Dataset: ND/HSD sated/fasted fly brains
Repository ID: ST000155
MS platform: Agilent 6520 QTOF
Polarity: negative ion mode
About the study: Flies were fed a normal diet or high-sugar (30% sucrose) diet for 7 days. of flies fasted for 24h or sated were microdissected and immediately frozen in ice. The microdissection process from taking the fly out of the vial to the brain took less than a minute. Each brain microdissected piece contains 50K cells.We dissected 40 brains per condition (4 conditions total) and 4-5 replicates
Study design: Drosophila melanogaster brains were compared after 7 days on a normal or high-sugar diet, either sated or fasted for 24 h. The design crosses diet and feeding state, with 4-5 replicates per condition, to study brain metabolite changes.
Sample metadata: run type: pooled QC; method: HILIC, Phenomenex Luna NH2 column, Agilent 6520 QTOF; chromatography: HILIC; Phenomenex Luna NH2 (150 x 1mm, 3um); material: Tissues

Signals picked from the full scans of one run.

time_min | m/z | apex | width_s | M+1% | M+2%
11.37 | 155.064 | 1.7e3 | 14 | - | -
11.37 | 410.822 | 1.5e3 | 12 | - | -
11.37 | 143.020 | 1.4e3 | 11 | - | -
11.37 | 306.853 | 1.1e3 | 11 | - | -
11.37 | 340.047 | 7.9e2 | 11 | - | -
11.37 | 656.903 | 7.0e2 | 10 | - | -
11.38 | 152.938 | 2.4e3 | 14 | - | -
11.38 | 262.932 | 2.2e3 | 10 | - | -
11.38 | 328.899 | 2.0e3 | 11 | - | -
11.38 | 306.024 | 1.1e3 | 9 | - | -
11.38 | 386.856 | 1.1e3 | 8 | - | -
11.38 | 444.814 | 9.8e2 | 8 | - | -
11.38 | 346.928 | 9.3e2 | 9 | - | -
11.38 | 701.190 | 8.7e2 | 13 | - | -
11.38 | 131.046 | 8.6e2 | 7 | - | -
11.38 | 60.018 | 8.6e2 | 6 | - | -
11.38 | 368.895 | 8.5e2 | 14 | - | -
11.38 | 691.973 | 7.2e2 | 16 | - | -
11.40 | 1000.935 | 7.1e2 | 7 | - | -
11.42 | 249.016 | 2.3e3 | 11 | - | -
11.42 | 246.941 | 2.2e3 | 10 | - | -
11.42 | 262.974 | 2.0e3 | 13 | - | -
11.42 | 388.981 | 1.9e3 | 21 | - | -
11.42 | 157.165 | 1.7e3 | 24 | - | -
11.42 | 410.941 | 1.7e3 | 10 | - | -
11.42 | 364.853 | 1.6e3 | 18 | - | -
11.42 | 255.277 | 1.6e3 | 21 | - | -
11.42 | 306.896 | 1.4e3 | 13 | - | -
11.42 | 388.069 | 1.3e3 | 27 | - | -
11.42 | 320.935 | 1.3e3 | 10 | - | -
11.42 | 402.849 | 1.1e3 | 12 | - | -
11.42 | 136.977 | 9.5e2 | 9 | - | -
11.42 | 358.985 | 8.7e2 | 11 | - | -
11.42 | 410.862 | 8.6e2 | 9 | - | -
11.42 | 127.041 | 8.5e2 | 18 | - | -
11.42 | 346.969 | 8.2e2 | 11 | - | -
11.42 | 665.240 | 7.6e2 | 5 | - | -
11.42 | 701.214 | 7.3e2 | 8 | - | -
11.45 | 306.981 | 1.9e3 | 16 | - | -
11.45 | 486.924 | 1.3e3 | 14 | - | -
11.45 | 131.087 | 1.2e3 | 14 | - | -
11.45 | 255.003 | 9.4e2 | 13 | - | -
11.45 | 526.851 | 9.0e2 | 9 | - | -
11.45 | 388.889 | 8.7e2 | 10 | - | -
11.45 | 292.934 | 7.7e2 | 12 | - | -
11.45 | 264.969 | 6.8e2 | 10 | - | -
11.47 | 550.978 | 2.0e3 | 17 | - | -
11.47 | 323.009 | 1.8e3 | 18 | - | -
11.47 | 551.059 | 1.6e3 | 19 | - | -
11.47 | 420.814 | 1.5e3 | 18 | - | -
11.47 | 296.888 | 1.5e3 | 23 | - | -
11.47 | 236.107 | 1.3e3 | 12 | - | -
11.47 | 240.926 | 1.3e3 | 14 | - | -
11.47 | 404.925 | 1.2e3 | 16 | - | -
11.47 | 298.885 | 1.2e3 | 12 | - | -
11.47 | 470.977 | 1.2e3 | 19 | - | -
11.47 | 550.899 | 1.1e3 | 8 | - | -
11.47 | 354.845 | 9.5e2 | 29 | - | -
11.47 | 428.973 | 9.2e2 | 10 | - | -
11.47 | 258.964 | 9.0e2 | 7 | - | -
11.47 | 462.966 | 8.2e2 | 13 | - | -
11.47 | 296.095 | 7.7e2 | 8 | - | -
11.48 | 422.814 | 1.7e3 | 8 | - | -
11.48 | 575.022 | 1.5e3 | 17 | - | -
11.48 | 328.942 | 1.3e3 | 11 | - | -
11.48 | 322.931 | 1.0e3 | 14 | - | -
11.48 | 143.149 | 9.2e2 | 39 | - | -
11.48 | 478.840 | 8.0e2 | 7 | - | -
11.48 | 464.803 | 7.9e2 | 6 | - | -
11.48 | 604.826 | 7.0e2 | 7 | - | -
11.50 | 1002.926 | 1.2e3 | 21 | - | -
11.50 | 968.002 | 1.0e3 | 31 | - | -
11.52 | 403.016 | 2.3e3 | 21 | - | -
11.52 | 444.939 | 2.3e3 | 22 | - | -
11.52 | 260.889 | 1.6e3 | 29 | - | -
11.52 | 446.935 | 1.4e3 | 25 | - | -
11.52 | 1000.925 | 1.3e3 | 23 | - | -
11.52 | 484.931 | 1.3e3 | 10 | - | -
11.52 | 386.895 | 1.1e3 | 9 | - | -
11.52 | 316.925 | 1.1e3 | 7 | - | -
11.52 | 462.801 | 1.0e3 | 16 | - | -
11.52 | 566.929 | 9.6e2 | 21 | - | -
11.52 | 584.890 | 8.6e2 | 16 | - | -
11.52 | 609.014 | 7.7e2 | 16 | - | -
11.52 | 346.059 | 7.5e2 | 10 | - | -
11.52 | 602.841 | 7.4e2 | 10 | - | -
11.52 | 60.050 | 6.8e2 | 13 | - | -
11.53 | 364.935 | 2.4e3 | 22 | - | -
11.53 | 420.977 | 1.8e3 | 29 | - | -
11.53 | 527.017 | 1.7e3 | 19 | - | -
11.53 | 480.839 | 1.3e3 | 12 | - | -
11.53 | 259.030 | 1.1e3 | 12 | - | -
11.53 | 578.712 | 1.1e3 | 22 | - | -
11.53 | 608.936 | 9.8e2 | 7 | - | -
11.53 | 272.048 | 9.5e2 | 12 | - | -
11.53 | 518.763 | 9.3e2 | 11 | - | -
11.53 | 590.975 | 9.3e2 | 11 | - | -
11.53 | 239.010 | 9.2e2 | 7 | - | -
11.53 | 201.017 | 8.6e2 | 6 | - | -
11.53 | 446.855 | 8.4e2 | 16 | - | -
11.53 | 584.727 | 8.3e2 | 11 | - | -
11.53 | 398.982 | 6.8e2 | 8 | - | -
11.55 | 282.936 | 2.0e3 | 20 | - | -
11.55 | 420.894 | 1.5e3 | 25 | - | -
11.55 | 520.763 | 1.4e3 | 16 | - | -
11.55 | 478.772 | 1.3e3 | 16 | - | -
11.55 | 380.968 | 1.2e3 | 22 | - | -
11.55 | 528.934 | 1.2e3 | 23 | - | -
11.55 | 99.044 | 1.0e3 | 30 | - | -
11.55 | 454.807 | 8.3e2 | 16 | - | -
11.55 | 714.585 | 8.3e2 | 9 | - | -
11.55 | 234.045 | 7.9e2 | 12 | - | -
11.57 | 590.666 | 1.9e3 | 12 | - | -
11.57 | 956.977 | 1.5e3 | 27 | - | -
11.57 | 485.012 | 1.4e3 | 22 | - | -
11.57 | 536.724 | 1.4e3 | 16 | - | -
11.57 | 341.025 | 1.3e3 | 10 | - | -
11.57 | 502.892 | 1.2e3 | 28 | - | -
11.57 | 478.849 | 1.0e3 | 5 | - | -
11.57 | 584.973 | 8.9e2 | 18 | - | -
11.57 | 560.847 | 7.6e2 | 18 | - | -
11.58 | 807.005 | 2.1e3 | 41 | - | -
11.58 | 532.708 | 2.0e3 | 19 | - | -
11.58 | 414.798 | 1.7e3 | 24 | - | -
11.58 | 402.933 | 1.4e3 | 18 | - | -
11.58 | 880.033 | 1.3e3 | 47 | - | -
11.58 | 656.634 | 1.1e3 | 12 | - | -
11.58 | 509.046 | 9.9e2 | 4 | - | -
11.58 | 183.047 | 9.8e2 | 25 | - | -
11.58 | 462.884 | 9.1e2 | 21 | - | -
11.58 | 768.552 | 6.8e2 | 5 | - | -
11.60 | 538.724 | 2.2e3 | 14 | - | -
11.60 | 365.020 | 2.1e3 | 22 | - | -
11.60 | 596.677 | 1.4e3 | 11 | - | -
11.60 | 416.795 | 1.3e3 | 16 | - | -
11.60 | 654.636 | 1.2e3 | 11 | - | -
11.60 | 398.928 | 1.1e3 | 7 | - | -
11.60 | 712.588 | 9.6e2 | 10 | - | -
11.60 | 716.588 | 9.5e2 | 6 | - | -
11.60 | 534.720 | 9.4e2 | 6 | - | -
11.60 | 460.804 | 8.9e2 | 12 | - | -
11.60 | 576.716 | 8.0e2 | 9 | - | -
11.60 | 536.801 | 7.1e2 | 6 | - | -
11.62 | 526.937 | 1.6e3 | 11 | - | -
11.62 | 484.711 | 1.4e3 | 6 | - | -
11.62 | 447.014 | 1.2e3 | 19 | - | -
11.62 | 426.752 | 1.2e3 | 7 | - | -
11.62 | 412.802 | 1.0e3 | 20 | - | -
11.62 | 538.790 | 9.4e2 | 9 | - | -
11.62 | 636.667 | 9.4e2 | 6 | - | -
11.62 | 458.803 | 6.7e2 | 7 | - | -
11.63 | 212.064 | 2.1e3 | 41 | - | -
11.63 | 378.971 | 1.9e3 | 23 | - | -
11.63 | 318.846 | 1.7e3 | 32 | - | -
11.63 | 274.923 | 1.6e3 | 36 | - | -
11.63 | 376.805 | 1.4e3 | 24 | - | -
11.63 | 502.974 | 1.3e3 | 26 | - | -
11.63 | 470.757 | 1.2e3 | 14 | - | -
11.63 | 398.851 | 1.2e3 | 22 | - | -
11.63 | 478.844 | 1.1e3 | 6 | - | -
11.63 | 356.843 | 1.1e3 | 7 | - | -
11.63 | 562.839 | 9.1e2 | 14 | - | -
11.63 | 396.853 | 8.9e2 | 29 | - | -
11.63 | 294.884 | 8.6e2 | 10 | - | -
11.63 | 544.880 | 8.2e2 | 6 | - | -
11.63 | 227.245 | 7.6e2 | 33 | - | -
11.63 | 540.788 | 7.6e2 | 13 | - | -
11.65 | 832.480 | 8.1e2 | 7 | - | -
11.67 | 492.717 | 2.4e3 | 23 | - | -
11.67 | 606.628 | 2.1e3 | 23 | - | -
11.67 | 472.755 | 2.0e3 | 16 | - | -
11.67 | 298.966 | 1.8e3 | 25 | - | -
11.67 | 256.973 | 1.7e3 | 12 | - | -
11.67 | 474.752 | 1.6e3 | 22 | - | -
11.67 | 283.017 | 1.5e3 | 30 | - | -
11.67 | 592.663 | 1.4e3 | 8 | - | -
11.67 | 422.891 | 1.3e3 | 23 | - | -
11.67 | 456.805 | 1.1e3 | 22 | - | -
11.67 | 480.937 | 1.0e3 | 8 | - | -
11.67 | 562.923 | 8.8e2 | 10 | - | -
11.67 | 710.575 | 8.7e2 | 8 | - | -
11.67 | 476.752 | 8.7e2 | 9 | - | -
11.67 | 788.489 | 8.6e2 | 9 | - | -
11.67 | 554.675 | 8.4e2 | 9 | - | -
11.67 | 374.874 | 8.2e2 | 10 | - | -
11.67 | 368.790 | 7.7e2 | 28 | - | -
11.68 | 316.931 | 2.3e3 | 27 | - | -
11.68 | 340.975 | 2.1e3 | 27 | - | -
11.68 | 200.932 | 2.1e3 | 26 | - | -
11.68 | 252.875 | 2.0e3 | 30 | - | -
11.68 | 488.719 | 2.0e3 | 22 | - | -
11.68 | 610.626 | 1.9e3 | 19 | - | -
11.68 | 340.892 | 1.8e3 | 18 | - | -
11.68 | 338.897 | 1.8e3 | 30 | - | -
11.68 | 430.765 | 1.7e3 | 25 | - | -
11.68 | 776.490 | 1.4e3 | 7 | - | -
11.68 | 504.888 | 1.3e3 | 16 | - | -
11.68 | 594.672 | 1.2e3 | 13 | - | -
11.68 | 774.499 | 1.1e3 | 7 | - | -
11.68 | 662.586 | 1.1e3 | 7 | - | -
11.68 | 428.750 | 1.1e3 | 11 | - | -
11.68 | 738.483 | 1.0e3 | 6 | - | -
11.68 | 534.709 | 1.0e3 | 12 | - | -
11.68 | 714.573 | 9.6e2 | 9 | - | -
11.68 | 436.927 | 9.0e2 | 34 | - | -
11.68 | 670.581 | 7.1e2 | 8 | - | -
11.68 | 509.053 | 7.1e2 | 4 | - | -
11.68 | 770.526 | 7.0e2 | 7 | - | -
11.68 | 364.795 | 6.9e2 | 10 | - | -
11.70 | 706.015 | 1.9e3 | 39 | - | -
11.70 | 424.751 | 1.8e3 | 14 | - | -
11.70 | 616.592 | 1.3e3 | 6 | - | -
11.70 | 143.063 | 1.2e3 | 30 | - | -
11.70 | 668.581 | 1.2e3 | 17 | - | -
11.70 | 436.759 | 1.1e3 | 16 | - | -
11.70 | 422.977 | 1.1e3 | 17 | - | -
11.70 | 528.717 | 1.0e3 | 4 | - | -
11.70 | 414.874 | 8.8e2 | 7 | - | -
11.70 | 536.795 | 7.1e2 | 5 | - | -
11.72 | 722.505 | 2.2e3 | 11 | 78 | -
11.72 | 552.673 | 1.9e3 | 22 | - | -
11.72 | 164.080 | 1.8e3 | 16 | - | -
11.72 | 588.666 | 1.7e3 | 20 | - | -
11.72 | 272.924 | 1.7e3 | 20 | - | -
11.72 | 372.810 | 1.4e3 | 29 | - | -
11.72 | 784.494 | 1.4e3 | 16 | - | -
11.72 | 666.583 | 1.4e3 | 17 | - | -
11.72 | 494.715 | 1.4e3 | 23 | - | -
11.72 | 1002.922 | 1.1e3 | 23 | - | -
11.72 | 308.837 | 1.1e3 | 27 | - | -
11.72 | 838.444 | 1.1e3 | 7 | - | -
11.72 | 234.933 | 9.7e2 | 7 | - | -
11.72 | 478.933 | 9.4e2 | 15 | - | -
11.72 | 356.923 | 8.5e2 | 22 | - | -
11.72 | 447.016 | 8.5e2 | 9 | - | -
11.72 | 201.015 | 8.4e2 | 17 | - | -
11.73 | 608.628 | 2.2e3 | 21 | - | -
11.73 | 546.670 | 1.9e3 | 20 | - | -
11.73 | 600.623 | 1.6e3 | 8 | - | -
11.73 | 664.582 | 1.3e3 | 16 | - | -
11.73 | 604.627 | 1.2e3 | 22 | - | -
11.73 | 290.890 | 1.2e3 | 24 | - | -
11.73 | 780.488 | 1.2e3 | 19 | - | -
11.73 | 155.108 | 9.9e2 | 27 | - | -
11.73 | 283.307 | 9.6e2 | 13 | - | -
11.73 | 706.564 | 9.1e2 | 6 | - | -
11.73 | 374.883 | 8.3e2 | 13 | - | -
11.73 | 554.668 | 8.1e2 | 8 | - | -
11.73 | 390.850 | 7.8e2 | 11 | - | -
11.75 | 544.661 | 1.8e3 | 23 | - | -
11.75 | 424.755 | 1.7e3 | 7 | - | -
11.75 | 722.993 | 1.7e3 | 7 | - | -
11.75 | 398.932 | 1.1e3 | 12 | - | -
11.75 | 614.604 | 9.5e2 | 7 | - | -
11.75 | 310.833 | 9.3e2 | 12 | - | -
11.75 | 222.041 | 8.1e2 | 19 | - | -
11.75 | 239.010 | 7.3e2 | 10 | - | -
11.77 | 484.705 | 2.2e3 | 18 | - | -
11.77 | 434.761 | 2.1e3 | 23 | - | -
11.77 | 426.747 | 2.0e3 | 20 | - | -
11.77 | 482.713 | 1.9e3 | 8 | - | -
11.77 | 486.703 | 1.5e3 | 14 | - | -
11.77 | 396.934 | 1.2e3 | 30 | - | -
11.77 | 782.492 | 1.2e3 | 16 | - | -
11.77 | 544.300 | 8.7e2 | 9 | - | -
11.77 | 306.981 | 8.4e2 | 9 | - | -
11.77 | 842.434 | 8.2e2 | 9 | - | -
11.77 | 737.485 | 8.1e2 | 8 | - | -
11.77 | 1147.163 | 7.3e2 | 14 | - | -
11.77 | 306.838 | 7.0e2 | 31 | - | -
11.77 | 224.062 | 6.8e2 | 13 | - | -
11.78 | 602.616 | 1.5e3 | 15 | - | -
11.78 | 428.744 | 1.1e3 | 11 | - | -
11.78 | 787.483 | 1.1e3 | 10 | - | -
11.78 | 366.795 | 1.0e3 | 14 | - | -
11.78 | 612.623 | 1.0e3 | 15 | - | -
11.78 | 767.460 | 9.6e2 | 9 | - | -
11.78 | 372.888 | 8.3e2 | 19 | - | -
11.78 | 538.880 | 7.4e2 | 7 | - | -
11.82 | 774.475 | 1.4e3 | 12 | - | -
11.82 | 822.421 | 1.1e3 | 22 | - | -
11.82 | 883.368 | 1.0e3 | 6 | - | -
11.82 | 1029.252 | 8.1e2 | 26 | - | -
11.82 | 692.001 | 7.0e2 | 37 | - | -
11.83 | 292.889 | 1.7e3 | 28 | - | -
11.83 | 647.561 | 1.6e3 | 8 | - | -
11.83 | 850.402 | 1.4e3 | 11 | - | -
11.83 | 966.312 | 1.1e3 | 11 | - | -
11.83 | 282.936 | 1.0e3 | 8 | - | -
11.83 | 797.442 | 1.0e3 | 10 | - | -
11.83 | 1000.275 | 9.1e2 | 33 | 71 | -
11.83 | 709.494 | 8.8e2 | 11 | - | -
11.83 | 318.928 | 8.4e2 | 19 | - | -
11.83 | 132.960 | 8.0e2 | 31 | - | -
11.83 | 969.311 | 7.7e2 | 16 | - | -
11.83 | 660.572 | 7.0e2 | 7 | - | -
11.83 | 1056.237 | 6.9e2 | 23 | - | -
11.83 | 885.365 | 6.8e2 | 6 | - | -
11.85 | 852.396 | 2.3e3 | 22 | - | -
11.85 | 710.500 | 2.2e3 | 16 | 82 | -
11.85 | 576.599 | 1.5e3 | 7 | - | -
11.85 | 823.422 | 1.3e3 | 21 | - | -
11.85 | 974.292 | 1.2e3 | 27 | - | -
11.85 | 1086.209 | 1.0e3 | 30 | - | -
11.85 | 450.707 | 8.7e2 | 6 | - | -
11.85 | 1148.157 | 8.1e2 | 30 | - | -
11.85 | 880.379 | 7.5e2 | 18 | - | -
11.85 | 918.334 | 7.2e2 | 23 | - | -
11.87 | 914.341 | 1.5e3 | 28 | - | -
11.87 | 740.488 | 1.4e3 | 12 | - | -
11.87 | 824.417 | 1.3e3 | 7 | - | -
11.87 | 679.531 | 1.3e3 | 21 | - | -
11.87 | 1145.165 | 9.0e2 | 12 | 104 | -
11.87 | 940.329 | 8.9e2 | 9 | - | -
11.87 | 1058.232 | 7.5e2 | 27 | - | -
11.87 | 1118.181 | 7.5e2 | 18 | - | -
11.87 | 697.492 | 7.2e2 | 5 | - | -
11.87 | 672.551 | 6.9e2 | 10 | - | -
11.88 | 1032.248 | 1.5e3 | 28 | - | -
11.88 | 1088.207 | 1.1e3 | 32 | 60 | 93
11.88 | 1084.211 | 8.1e2 | 26 | - | -
11.90 | 1028.253 | 2.4e3 | 28 | - | -
11.90 | 970.298 | 2.4e3 | 29 | 44 | 82
11.90 | 910.350 | 1.8e3 | 22 | 64 | 110
11.90 | 649.556 | 1.7e3 | 22 | - | -
11.90 | 795.449 | 1.7e3 | 22 | - | -
11.90 | 732.495 | 1.4e3 | 23 | - | -
11.90 | 853.396 | 1.2e3 | 22 | - | -
11.90 | 883.371 | 1.1e3 | 14 | - | -
11.90 | 742.481 | 1.0e3 | 21 | - | -
11.90 | 916.338 | 1.0e3 | 27 | - | -
11.90 | 788.464 | 8.7e2 | 13 | - | -
11.90 | 600.236 | 7.9e2 | 9 | - | -
11.90 | 804.431 | 7.6e2 | 13 | - | -
11.93 | 884.368 | 1.1e3 | 17 | - | -
11.93 | 976.291 | 9.1e2 | 21 | - | -
11.93 | 941.326 | 8.2e2 | 27 | - | -
11.93 | 1001.273 | 7.8e2 | 13 | - | -
11.93 | 967.306 | 6.9e2 | 29 | - | -
11.95 | 968.303 | 2.1e3 | 25 | - | -
11.95 | 1030.250 | 2.1e3 | 29 | - | -
11.95 | 1026.257 | 1.7e3 | 30 | - | -
11.95 | 793.462 | 1.6e3 | 23 | - | -
11.95 | 766.467 | 1.4e3 | 19 | - | -
11.95 | 789.476 | 1.4e3 | 31 | - | -
11.95 | 614.585 | 1.2e3 | 11 | - | -
11.95 | 1024.258 | 1.1e3 | 27 | - | -
11.95 | 787.490 | 1.1e3 | 14 | - | -
11.95 | 1057.232 | 1.0e3 | 24 | - | -
11.95 | 855.391 | 1.0e3 | 11 | - | -
11.95 | 589.601 | 9.9e2 | 9 | - | -
11.95 | 684.517 | 9.7e2 | 14 | - | -
11.95 | 1144.169 | 9.6e2 | 27 | - | -
11.95 | 881.377 | 9.5e2 | 23 | - | -
11.95 | 763.468 | 9.4e2 | 17 | - | -
11.95 | 768.465 | 9.1e2 | 14 | - | -
11.95 | 1060.221 | 8.8e2 | 18 | - | -
11.95 | 942.319 | 8.5e2 | 13 | - | -
11.95 | 578.256 | 7.4e2 | 14 | - | -
11.97 | 674.539 | 2.3e3 | 18 | - | -
11.97 | 312.951 | 2.2e3 | 19 | - | -
11.97 | 648.558 | 1.9e3 | 8 | - | -
11.97 | 740.479 | 1.6e3 | 8 | - | -
11.97 | 157.165 | 1.3e3 | 14 | - | -
11.97 | 650.554 | 1.3e3 | 13 | - | -
11.97 | 851.401 | 9.7e2 | 13 | - | -
11.97 | 626.571 | 9.7e2 | 15 | - | -
11.97 | 462.684 | 8.3e2 | 16 | - | -
11.97 | 978.282 | 7.5e2 | 22 | - | -
11.97 | 672.540 | 7.4e2 | 6 | - | -
11.97 | 707.511 | 7.0e2 | 15 | - | -
11.97 | 311.956 | 6.8e2 | 11 | - | -
12.00 | 810.415 | 2.2e3 | 19 | - | -
12.00 | 508.659 | 1.7e3 | 18 | - | -
12.00 | 574.601 | 1.4e3 | 21 | - | -
12.00 | 331.964 | 1.2e3 | 18 | - | -
12.00 | 806.425 | 1.2e3 | 14 | - | -
12.00 | 767.464 | 1.1e3 | 8 | - | -
12.00 | 694.505 | 1.1e3 | 15 | - | -
12.00 | 858.386 | 1.0e3 | 24 | 61 | 76
12.00 | 911.353 | 9.9e2 | 7 | - | -
12.00 | 638.551 | 7.8e2 | 8 | - | -
12.00 | 186.155 | 6.7e2 | 8 | - | -
12.02 | 578.594 | 1.9e3 | 18 | - | -
12.02 | 682.528 | 1.8e3 | 21 | - | -
12.02 | 765.465 | 1.5e3 | 22 | - | -
12.02 | 966.310 | 1.2e3 | 11 | - | -
12.02 | 458.688 | 1.1e3 | 19 | - | -
12.02 | 998.279 | 1.1e3 | 22 | - | -
12.02 | 390.753 | 1.1e3 | 8 | - | -
12.02 | 591.599 | 8.4e2 | 19 | - | -
12.02 | 388.857 | 8.1e2 | 11 | - | -
12.02 | 969.302 | 7.9e2 | 12 | - | -
12.02 | 1036.238 | 7.4e2 | 19 | - | -
12.02 | 1092.194 | 7.0e2 | 14 | - | -
12.03 | 276.975 | 1.4e3 | 20 | - | -
12.03 | 802.430 | 1.4e3 | 16 | - | -
12.03 | 824.418 | 1.4e3 | 7 | - | -
12.03 | 825.417 | 1.2e3 | 22 | - | -
12.03 | 816.403 | 7.6e2 | 13 | - | -
